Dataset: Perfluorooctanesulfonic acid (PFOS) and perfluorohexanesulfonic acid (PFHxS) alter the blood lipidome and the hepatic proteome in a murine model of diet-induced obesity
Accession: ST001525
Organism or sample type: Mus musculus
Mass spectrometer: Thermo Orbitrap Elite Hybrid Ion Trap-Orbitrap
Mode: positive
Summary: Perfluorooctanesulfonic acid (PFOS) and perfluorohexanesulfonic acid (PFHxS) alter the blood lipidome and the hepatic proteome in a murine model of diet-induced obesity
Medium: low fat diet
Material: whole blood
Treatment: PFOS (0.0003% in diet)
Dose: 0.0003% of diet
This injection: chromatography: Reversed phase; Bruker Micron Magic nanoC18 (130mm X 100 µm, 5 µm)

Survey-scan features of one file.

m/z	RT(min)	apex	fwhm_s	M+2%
352.090	0.82	2.0e6	24	-
857.184	0.82	1.1e6	20	47
563.089	0.82	8.1e5	24	19
617.118	0.82	4.6e5	49	-
393.209	0.82	4.5e5	41	-
437.235	0.82	4.4e5	65	-
639.088	0.82	2.4e5	27	-
1007.219	0.82	2.1e5	27	-
589.343	0.82	2.0e5	27	-
473.039	0.82	1.8e5	17	-
455.120	0.82	1.5e5	20	-
437.193	0.87	6.6e5	12	-
616.176	0.87	4.7e5	56	-
481.262	0.87	3.4e5	65	-
567.329	0.87	2.1e5	23	-
690.157	0.87	2.0e5	27	-
441.297	0.87	1.8e5	23	-
475.364	0.87	1.6e5	30	-
691.137	0.87	1.5e5	27	-
648.379	0.87	1.4e5	20	-
587.326	0.87	1.4e5	17	-
543.301	0.87	1.2e5	20	-
487.092	0.92	5.1e6	19	18
387.193	0.92	2.9e6	19	-
409.175	0.92	2.9e6	10	-
684.202	0.92	6.6e5	53	34
577.105	0.92	2.4e5	45	-
767.153	0.92	1.3e5	12	-
713.106	0.97	1.8e5	23	-
489.114	0.97	1.8e5	33	-
689.157	1.03	3.7e5	47	-
547.058	1.03	1.9e5	16	-
657.366	1.03	1.4e5	30	-
411.094	1.08	1.4e8	30	18
389.112	1.08	2.7e6	14	15
415.087	1.08	1.2e6	23	-
913.193	1.08	8.8e5	49	51
637.108	1.08	5.6e5	33	29
395.120	1.08	5.5e5	30	-
431.092	1.08	5.3e5	60	-
